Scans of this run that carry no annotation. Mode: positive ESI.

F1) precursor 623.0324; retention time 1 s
<mzs>623.032 540.005 558.017 477.989 475.994 393.968 455.987 415.973 413.974 331.954 541.008 351.959 289.944 395.966 457.985 269.939 287.946 125.991 478.987</mzs>
<intensities>1000 818 320 242 169 150 132 122 100 85 76 67 46 43 40 38 37 36 36</intensities>

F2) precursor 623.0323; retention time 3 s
<mzs>623.033 540.007 477.989 558.017 455.986 475.992 415.972 413.975 393.972 331.951 541.004 457.982 351.960 290.927 289.942 559.016 391.975</mzs>
<intensities>1000 867 318 270 185 180 139 137 134 96 87 77 74 54 52 52 40</intensities>

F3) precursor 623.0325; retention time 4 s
<mzs>623.031 540.005 477.990 558.017 475.994 393.971 455.986 415.974 413.973 541.009 331.951 351.962 125.991 289.943 457.981 353.957 559.020 290.929 373.966 333.948</mzs>
<intensities>1000 813 315 271 182 160 144 117 111 84 77 64 50 47 46 46 40 36 35 33</intensities>

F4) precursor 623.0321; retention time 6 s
<mzs>623.032 540.006 477.990 558.013 475.994 455.986 393.969 415.974 541.007 331.954 413.976 351.957 289.942 457.982 478.988 311.947 125.990 353.954 395.966 416.961</mzs>
<intensities>1000 902 340 274 201 176 160 126 112 106 91 69 67 53 45 44 42 40 38 38</intensities>

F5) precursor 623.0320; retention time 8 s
<mzs>623.032 540.005 477.990 558.016 475.993 393.971 413.978 455.988 415.972 541.009 351.960 331.953 289.945 457.979</mzs>
<intensities>1000 836 289 253 179 171 147 146 123 116 102 86 59 43</intensities>

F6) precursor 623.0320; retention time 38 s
<mzs>623.032 540.006 477.989 558.016 393.971 475.994 455.989 413.978 415.972 541.007 331.952 351.962 457.982 125.991 353.952 373.963 478.986 395.967 289.944 269.938</mzs>
<intensities>1000 864 303 275 181 174 171 131 105 102 97 67 58 45 45 43 43 42 41 38</intensities>

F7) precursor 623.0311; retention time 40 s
<mzs>623.032 540.007 477.989 558.016 393.970 475.995 455.986 415.972 413.979 541.011 331.955 351.957 269.937 289.945 457.985 353.956 311.948</mzs>
<intensities>1000 860 330 267 191 155 149 110 105 93 74 61 51 50 44 40 39</intensities>

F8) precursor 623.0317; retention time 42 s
<mzs>623.032 540.005 558.015 477.989 393.970 475.993 455.988 413.974 415.971 541.006 331.955 351.958 289.944 478.992 457.984 373.965 353.956 287.948</mzs>
<intensities>1000 778 282 280 206 160 148 134 116 109 71 60 54 52 46 40 40 38</intensities>

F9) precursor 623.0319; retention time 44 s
<mzs>623.033 540.007 477.989 558.016 475.994 455.987 393.968 413.977 415.972 541.008 331.955 351.960 457.985 289.945 287.947</mzs>
<intensities>1000 748 287 282 169 166 125 104 102 75 67 54 48 46 42</intensities>

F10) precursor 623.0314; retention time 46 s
<mzs>623.031 540.005 477.988 558.016 475.992 393.970 455.988 413.976 415.972 541.006 331.952 351.958 289.946 457.983 291.941 329.958 478.983</mzs>
<intensities>1000 918 406 319 240 205 176 130 123 100 98 66 56 46 45 42 41</intensities>

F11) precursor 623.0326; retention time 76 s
<mzs>623.032 540.006 477.989 558.015 455.987 393.971 475.992 415.969 413.976 541.009 351.957 331.954 289.945 457.982 353.957 291.938</mzs>
<intensities>1000 832 303 279 208 166 161 115 112 97 76 70 47 46 45 39</intensities>

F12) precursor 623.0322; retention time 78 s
<mzs>623.031 540.005 477.989 558.016 475.993 393.971 541.007 413.978 415.973 455.988 331.954 351.957 559.019 269.934 290.926 373.964 457.980</mzs>
<intensities>1000 789 301 293 162 157 131 130 124 119 79 68 42 41 39 39 37</intensities>

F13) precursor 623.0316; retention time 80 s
<mzs>623.032 540.005 477.988 558.017 475.994 393.969 455.984 415.971 413.976 541.005 331.955 289.943 351.961 290.925 457.985 329.958</mzs>
<intensities>1000 729 319 270 183 144 138 129 117 105 94 77 52 47 44 38</intensities>

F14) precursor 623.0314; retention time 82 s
<mzs>623.032 540.006 477.989 558.017 393.970 475.991 455.987 541.007 415.972 413.976 351.960 331.953 289.943 391.979 287.949</mzs>
<intensities>1000 775 359 276 209 209 148 108 97 92 81 75 47 40 38</intensities>

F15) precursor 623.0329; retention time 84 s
<mzs>623.031 540.006 477.989 558.018 475.992 393.970 455.987 413.978 331.954 541.009 415.976 289.943 351.958 457.979 329.956 478.989 291.938 269.937 290.928 353.955</mzs>
<intensities>1000 852 336 288 212 190 164 124 118 114 106 78 75 63 47 45 45 44 41 38</intensities>

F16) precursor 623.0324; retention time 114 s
<mzs>623.033 540.007 477.989 558.018 475.994 455.987 393.970 413.974 415.970 541.007 331.953 351.958 289.944 290.927 457.984 478.990 395.966</mzs>
<intensities>1000 789 290 249 201 164 142 128 104 94 89 82 62 55 46 43 35</intensities>

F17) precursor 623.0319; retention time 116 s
<mzs>623.031 540.004 477.987 558.017 393.971 475.996 455.988 413.977 415.972 331.954 541.003 351.959 457.984 478.987 290.929 353.956 269.937 289.944</mzs>
<intensities>1000 808 329 288 169 150 145 129 119 95 75 59 45 42 42 41 38 36</intensities>

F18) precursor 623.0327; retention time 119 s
<mzs>623.032 540.005 477.990 558.017 393.970 455.987 475.993 413.975 415.973 541.009 331.954 351.958 287.946 478.989</mzs>
<intensities>1000 862 440 235 184 174 169 132 106 99 92 85 62 42</intensities>

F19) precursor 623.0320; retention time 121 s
<mzs>623.032 540.006 477.989 558.015 393.970 475.994 455.988 415.972 413.978 331.954 541.009 351.962 289.940 125.991 478.991 559.017 333.950 269.935</mzs>
<intensities>1000 826 343 304 204 202 183 141 120 93 90 78 62 60 58 44 44 40</intensities>

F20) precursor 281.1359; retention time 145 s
<mzs>124.086 204.043 108.044 156.011 92.049 186.033 123.080 213.113 279.089 125.090 122.068 205.044 109.048 110.060 95.061 158.013 157.009 94.064 188.034 123.119 125.068 214.108 139.072 206.037 107.058 80.050 203.099</mzs>
<intensities>1000 515 430 408 279 190 138 136 113 99 78 77 48 47 45 40 39 37 36 34 34 34 32 29 29 29 27</intensities>

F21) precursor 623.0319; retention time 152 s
<mzs>623.033 540.004 477.990 558.015 475.993 455.986 393.969 415.975 541.007 413.976 351.959 331.952 457.983 309.951 559.019 290.928</mzs>
<intensities>1000 808 308 267 171 167 160 122 99 92 88 66 59 49 48 41</intensities>

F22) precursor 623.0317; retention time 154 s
<mzs>623.031 540.007 477.988 558.017 455.987 393.970 475.994 541.012 413.977 415.974 331.955 289.945 395.964 349.964 373.964 290.929 125.991 351.953 559.022</mzs>
<intensities>1000 907 309 261 163 150 150 116 114 113 112 73 59 47 44 43 43 42 40</intensities>

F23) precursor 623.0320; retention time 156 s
<mzs>623.031 540.006 477.988 558.014 475.991 393.971 455.985 415.974 541.008 331.954 413.976 351.959 457.982 292.921 395.967 478.985</mzs>
<intensities>1000 772 261 252 178 153 145 116 113 101 86 84 52 50 46 39</intensities>

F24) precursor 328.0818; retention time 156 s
<mzs>254.081 181.065 102.090 116.105 255.083 237.056 209.061 123.116 182.070 226.087 81.069 239.067 123.084 84.080 265.047 198.064 227.070 198.090 241.048 149.057 184.052 185.063 258.076 115.040 129.055 155.082 180.083 215.043</mzs>
<intensities>1000 401 385 197 170 156 115 99 91 89 71 58 46 43 38 36 32 29 29 27 26 26 25 24 24 23 23 23</intensities>

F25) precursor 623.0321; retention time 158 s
<mzs>623.033 540.007 477.988 558.016 393.969 475.995 455.987 541.008 415.973 413.978 331.952 351.958 287.948 457.985 395.967 478.991 349.963 559.018 329.953 289.943 274.934 333.950</mzs>
<intensities>1000 748 299 239 164 140 122 117 110 82 78 54 50 47 44 42 40 40 39 38 38 36</intensities>

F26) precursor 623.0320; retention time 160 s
<mzs>623.033 540.006 558.016 477.988 475.993 455.983 393.972 415.972 413.976 541.010 351.960 289.943 331.953 373.962 333.950</mzs>
<intensities>1000 782 276 260 161 160 155 123 118 106 84 78 75 40 39</intensities>

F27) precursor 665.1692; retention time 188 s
<mzs>365.104 515.138 329.152 323.146 137.055 197.077 351.136 151.038 345.155 267.119 123.043 366.107 516.138 361.171 291.084 355.158 403.189 225.112 323.175 385.181 330.162 343.172 341.158 349.120 323.103 163.076 249.110 339.145</mzs>
<intensities>1000 314 152 125 114 112 108 103 103 91 90 87 82 79 75 75 74 71 71 69 64 60 60 58 57 56 55 54</intensities>

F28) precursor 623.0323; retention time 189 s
<mzs>623.031 540.006 477.988 558.017 475.993 393.972 455.988 415.972 541.006 413.975 351.960 331.956 287.946 269.937 478.994 395.965 373.964 289.946 291.942</mzs>
<intensities>1000 747 290 246 177 175 135 111 104 83 55 52 47 47 43 42 40 39 37</intensities>

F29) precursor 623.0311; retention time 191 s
<mzs>623.032 540.006 558.016 477.988 393.970 455.987 415.972 475.994 413.978 331.955 541.007 289.943 351.961 457.979 395.970 317.137 125.990</mzs>
<intensities>1000 706 228 219 156 131 120 116 109 86 78 57 42 39 38 38 36</intensities>

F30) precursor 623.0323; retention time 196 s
<mzs>623.033 540.006 477.990 558.016 475.993 455.987 393.970 331.953 541.007 413.976 415.970 351.961 559.021 290.930 353.954 269.936 478.988 291.940</mzs>
<intensities>1000 843 320 266 178 161 136 114 113 110 90 87 51 48 48 41 40 38</intensities>

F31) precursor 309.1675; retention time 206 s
<mzs>309.168 263.080 265.174 251.122 123.079 264.090 290.210 237.109 307.147 229.122 113.061 111.041 179.070 206.082 207.102 121.097 83.085 95.083 177.057 236.109 281.089 262.218 181.087 111.077 249.111 234.080 155.101 223.113</mzs>
<intensities>1000 346 78 78 63 63 59 54 50 40 39 38 38 36 35 33 32 31 31 30 29 28 27 26 26 25 25 25</intensities>

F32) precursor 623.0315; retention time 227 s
<mzs>623.032 540.005 477.991 558.017 475.995 393.972 455.989 541.007 415.971 351.960 331.953 413.975 289.943 457.982 287.947 559.018</mzs>
<intensities>1000 873 299 299 197 155 138 122 111 98 98 82 81 58 54 47</intensities>

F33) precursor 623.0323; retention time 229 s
<mzs>623.031 540.007 477.989 558.015 393.971 475.995 415.972 455.987 541.010 413.976 331.952 559.022 351.959 289.942</mzs>
<intensities>1000 872 331 266 185 173 142 118 93 82 67 48 47 43</intensities>

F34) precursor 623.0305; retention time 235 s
<mzs>623.033 540.005 477.988 558.016 475.995 393.970 455.990 413.976 415.972 331.953 541.007 289.942 351.963 287.944 478.986 457.985 559.022</mzs>
<intensities>1000 883 335 277 179 140 121 119 106 87 78 63 58 55 53 50 41</intensities>

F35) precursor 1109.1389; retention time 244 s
<mzs>593.369 739.430 594.372 740.430 575.358 431.316 721.416 253.194 885.485 433.260 413.305 271.206 576.361 741.435 722.423 147.065 595.379 129.054 432.320 579.316 867.473 293.123 395.292 517.319 254.199 886.484 414.311 663.368</mzs>
<intensities>1000 779 402 337 329 236 219 165 151 151 138 122 112 103 102 96 94 80 77 74 55 55 48 46 43 43 42 40</intensities>

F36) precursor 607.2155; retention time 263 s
<mzs>607.216 123.041 97.065 197.079 519.193 195.100 181.083 137.057 153.087 123.081 179.107 351.167 125.059 179.069 183.063 367.171 335.218 139.074 307.159 113.060 193.084 221.079 293.131 131.071 211.090 496.133 335.183 163.072</mzs>
<intensities>1000 218 206 178 168 157 141 136 120 113 109 102 94 94 93 93 92 89 89 87 87 86 85 84 84 84 83 81</intensities>

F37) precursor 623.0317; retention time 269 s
<mzs>623.031 540.006 477.992 558.014 475.994 393.970 455.988 413.978 415.973 541.009 331.954 289.943 457.981 123.041 287.947 269.938 123.079</mzs>
<intensities>1000 854 254 252 176 135 128 114 100 93 84 53 46 43 42 39 39</intensities>

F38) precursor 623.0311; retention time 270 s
<mzs>623.031 540.006 477.991 558.017 455.988 475.994 393.971 415.971 331.954 413.977 351.957 541.007 290.928 289.944 123.080 353.959 478.985 209.076 181.083</mzs>
<intensities>1000 861 286 278 185 167 158 119 108 107 73 61 46 43 38 38 38 37 37</intensities>

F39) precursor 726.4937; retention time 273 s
<mzs>294.279 295.282 437.194 312.290 181.084 123.082 86.060 259.241 313.163 123.040 253.103 137.057 309.129 81.070 264.271 139.077 237.105 255.119 383.168 109.066 295.150 209.081 425.221 165.091 293.135 276.264 113.059 161.131</mzs>
<intensities>1000 200 120 94 61 48 41 40 37 35 33 33 32 32 30 29 28 28 27 27 26 26 26 25 25 25 25 24</intensities>

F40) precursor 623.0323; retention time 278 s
<mzs>623.034 540.007 558.017 477.990 475.996 393.969 455.989 415.975 413.982 331.953 541.007 351.958 478.990 289.943 290.927 559.014 329.956 457.985 137.057</mzs>
<intensities>1000 760 264 245 161 150 116 96 95 81 62 60 53 38 38 37 34 34 33</intensities>

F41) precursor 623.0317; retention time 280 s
<mzs>623.031 540.006 477.991 558.017 475.995 455.991 393.970 415.973 541.008 413.979 331.953 123.080 351.963 373.962 289.942 478.989 333.945 457.990 291.940 123.041</mzs>
<intensities>1000 735 282 276 194 162 161 120 102 99 62 58 50 44 41 40 37 37 37 36</intensities>

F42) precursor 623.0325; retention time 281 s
<mzs>623.033 540.006 558.016 477.988 475.990 455.985 415.972 393.969 541.008 413.976 351.960 331.953 289.941 269.935 333.952 137.057 457.986 559.026 395.968</mzs>
<intensities>1000 827 320 280 185 171 132 109 99 92 83 67 57 54 49 42 38 38 38</intensities>

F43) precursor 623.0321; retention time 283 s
<mzs>623.031 540.006 477.990 558.016 475.994 393.971 455.988 415.970 413.978 541.007 351.959 289.942 331.950 353.954 373.963 195.098 478.984 559.022 457.980</mzs>
<intensities>1000 876 420 259 219 215 184 148 127 118 88 83 80 63 57 51 47 46 45</intensities>

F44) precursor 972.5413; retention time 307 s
<mzs>320.160 445.245 346.176 542.297 502.266 638.387 360.192 446.247 199.107 321.163 397.246 639.391 543.299 756.429 539.321 841.473 217.134 361.197 245.129 347.179 842.490 261.121 327.198 601.341 912.524 468.285 223.109 120.080</mzs>
<intensities>1000 841 547 365 321 293 273 193 179 170 143 141 140 132 125 117 116 92 88 82 81 79 78 74 74 72 58 57</intensities>

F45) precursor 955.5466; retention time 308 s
<mzs>445.243 300.191 346.175 360.192 542.300 624.374 841.482 482.298 199.108 397.244 347.179 446.250 543.300 842.479 301.195 539.320 361.196 225.160 312.191 912.519 483.299 468.281 318.181 457.248 625.373 587.321 261.122 843.493</mzs>
<intensities>1000 666 616 548 434 419 327 246 236 221 169 165 163 148 142 107 107 106 106 106 104 104 99 97 92 89 88 70</intensities>

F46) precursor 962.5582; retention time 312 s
<mzs>445.246 346.176 300.192 360.191 841.481 638.389 542.300 199.107 482.294 446.250 334.176 528.282 397.244 318.180 539.320 543.297 225.159 301.193 347.181 361.197 601.335 639.391 756.426 842.472 123.080 624.372 181.084 757.434</mzs>
<intensities>1000 865 637 400 391 384 330 283 274 255 216 202 190 189 163 154 140 133 125 113 113 107 106 103 100 97 93 93</intensities>

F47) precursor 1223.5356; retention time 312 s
<mzs>155.070 241.107 327.144 259.117 156.074 173.081 413.179 431.190 345.154 242.110 346.157 517.233 260.121 328.144 69.032 518.235 432.195</mzs>
<intensities>1000 412 214 166 114 110 98 96 86 46 44 42 41 39 31 24 23</intensities>

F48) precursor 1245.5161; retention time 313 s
<mzs>1245.518 123.080 643.245 254.107 113.912 815.341 497.228 453.173 367.137 625.250 99.043 313.152 285.125 311.137 267.118 281.101 169.086 667.333 155.071 255.116 636.299 288.101 327.140 617.315 191.016 381.194</mzs>
<intensities>1000 144 82 73 70 70 68 62 62 60 59 59 55 55 53 53 52 51 51 51 51 50 49 49 48 48</intensities>

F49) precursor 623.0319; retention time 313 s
<mzs>623.032 540.005 477.988 558.018 455.985 393.972 475.994 413.975 415.973 331.951 541.010 351.961 373.963 269.936 457.987 123.042 365.133 237.109 311.950 353.954 137.056 179.068</mzs>
<intensities>1000 737 281 260 139 129 114 104 92 67 63 50 47 46 41 40 40 37 36 36 34 34</intensities>

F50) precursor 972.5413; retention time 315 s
<mzs>334.177 445.246 360.193 346.176 542.296 624.372 516.281 446.249 335.179 841.482 397.244 756.428 543.301 199.107 457.243 912.517 539.318 231.149 625.374 318.181 875.466 842.489 347.180 517.284 361.194 587.318 757.432 468.279</mzs>
<intensities>1000 863 505 483 439 315 304 211 204 197 161 157 157 140 133 118 117 106 105 104 102 95 95 92 89 79 77 67</intensities>

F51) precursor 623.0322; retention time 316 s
<mzs>623.033 540.007 558.017 477.990 475.992 455.991 393.969 413.978 415.972 331.953 541.011 181.084 395.962 457.985 209.081 267.119 289.945 97.064 476.997 279.119 559.021 113.061</mzs>
<intensities>1000 849 265 263 197 156 146 127 93 82 80 54 53 51 45 45 44 44 43 41 40 40</intensities>

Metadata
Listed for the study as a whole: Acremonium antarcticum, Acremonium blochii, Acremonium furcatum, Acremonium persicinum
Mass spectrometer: impact HD
Preparation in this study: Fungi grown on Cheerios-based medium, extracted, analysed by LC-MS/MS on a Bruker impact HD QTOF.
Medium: Cheerios-based medium
Method: LC-MS/MS, Bruker impact HD
Dataset: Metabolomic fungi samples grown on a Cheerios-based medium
